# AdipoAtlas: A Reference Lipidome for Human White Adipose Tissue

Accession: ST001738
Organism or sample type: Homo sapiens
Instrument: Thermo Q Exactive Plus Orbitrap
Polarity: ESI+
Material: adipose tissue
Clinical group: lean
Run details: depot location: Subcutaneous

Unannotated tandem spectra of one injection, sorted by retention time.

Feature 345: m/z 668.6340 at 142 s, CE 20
59.0500 / 48
117.0914 / 42
124.1667 / 20
133.0863 / 36
154.8137 / 21
199.1325 / 32
215.1286 / 24
290.7988 / 18
369.2988 / 37
412.3114 / 100
453.0070 / 22
529.9063 / 23
566.1824 / 25
650.5396 / 24

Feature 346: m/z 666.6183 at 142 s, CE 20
57.0345 / 8
59.0501 / 100
60.0535 / 8
73.0657 / 6
87.0451 / 9
89.0603 / 8
115.0757 / 12
117.0913 / 63
133.0859 / 6
175.1327 / 33
233.1749 / 23
271.0002 / 6
283.2660 / 10
291.2164 / 8
445.8901 / 6
451.0750 / 7

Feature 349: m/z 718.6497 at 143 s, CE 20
59.0500 / 35
89.0602 / 55
111.8809 / 37
133.0860 / 100
133.8846 / 44
177.1123 / 53
609.7554 / 39

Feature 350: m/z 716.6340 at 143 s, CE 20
59.0500 / 25
60.0567 / 6
87.0448 / 11
89.0603 / 82
101.0602 / 34
115.0760 / 5
117.0915 / 22
133.0860 / 100
147.0754 / 4
161.1174 / 4
166.0847 / 4
175.0964 / 6
175.1329 / 9
177.1122 / 54
184.1321 / 3
200.1166 / 4
221.1385 / 10
227.2028 / 4
233.1753 / 4
239.1486 / 5
283.1762 / 7
309.1332 / 9
385.8125 / 8
457.1842 / 6
459.2832 / 5
475.1972 / 8
503.3062 / 26

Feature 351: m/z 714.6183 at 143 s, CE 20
59.0501 / 29
89.0606 / 22
107.1345 / 10
117.0909 / 14
133.0857 / 23
175.1322 / 18
189.0987 / 13
235.1797 / 11
246.0504 / 9
283.2627 / 100
349.2676 / 11
384.7899 / 12
413.3060 / 14
679.5640 / 12

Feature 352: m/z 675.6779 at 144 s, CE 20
52.9167 / 7
59.0501 / 43
71.0622 / 25
71.0670 / 100
117.0913 / 28
119.0861 / 13
175.1335 / 14
234.8428 / 7
267.1223 / 62
268.1258 / 33
323.1854 / 95
324.1888 / 88
415.1768 / 32
416.1784 / 50
433.1862 / 63
434.1901 / 88
471.2374 / 35
472.2421 / 64
481.3448 / 7
489.2487 / 23
490.2528 / 65
527.2982 / 23
528.3032 / 88
545.3186 / 8
546.3112 / 22
584.3713 / 8

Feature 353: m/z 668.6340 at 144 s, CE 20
59.0501 / 60
76.9313 / 22
87.0446 / 26
92.9429 / 18
117.0913 / 28
133.0860 / 24
175.1333 / 29
199.1330 / 22
215.1278 / 32
227.2006 / 29
238.9409 / 21
369.3024 / 21
373.7323 / 21
412.3093 / 100
544.6033 / 21
638.2596 / 22

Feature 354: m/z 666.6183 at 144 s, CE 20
57.0344 / 13
59.0500 / 100
99.0810 / 6
101.0967 / 6
115.0757 / 13
117.0915 / 68
118.0952 / 10
133.0863 / 7
160.0637 / 6
175.1330 / 32
176.1363 / 6
184.0757 / 6
233.1743 / 17
283.2628 / 10
290.1730 / 6
317.2406 / 7

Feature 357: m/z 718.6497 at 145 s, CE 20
52.0435 / 36
59.0002 / 31
59.0500 / 49
89.0603 / 92
117.0912 / 73
133.0859 / 100
177.1119 / 57
184.0734 / 51
204.8725 / 32
227.2024 / 40
478.8322 / 37

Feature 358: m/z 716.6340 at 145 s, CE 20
50.0676 / 4
59.0500 / 31
73.0289 / 4
87.0445 / 12
89.0603 / 79
101.0602 / 24
115.0760 / 4
117.0913 / 18
133.0861 / 100
146.0940 / 4
175.1330 / 9
177.1122 / 45
233.1745 / 8
239.1482 / 5
283.1750 / 6
309.1311 / 5
309.1880 / 7
365.1982 / 7
385.8126 / 12
457.1846 / 7
459.2795 / 5
475.1957 / 12
503.3070 / 32

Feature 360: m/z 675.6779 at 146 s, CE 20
53.0322 / 17
59.0475 / 15
59.0500 / 77
107.9994 / 16
115.0748 / 15
117.0911 / 85
133.0851 / 16
175.1337 / 44
233.1751 / 17
257.9788 / 15
267.1223 / 69
268.1261 / 30
319.6525 / 14
323.1854 / 100
324.1885 / 62
387.7324 / 13
415.1754 / 39
416.1783 / 51
433.1868 / 83
434.1873 / 79
471.2363 / 30
472.2400 / 53
489.2435 / 17
490.2485 / 38
492.4809 / 13
527.2991 / 22
528.3029 / 96
546.3073 / 23

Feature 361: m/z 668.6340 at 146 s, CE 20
52.9093 / 5
59.0499 / 18
71.0663 / 100
71.0692 / 18
117.0914 / 12
133.0861 / 7
156.8872 / 6
199.1324 / 8
221.1402 / 6
227.1998 / 9
233.8510 / 7
359.9982 / 7
412.3088 / 27
606.8139 / 7
650.5439 / 13
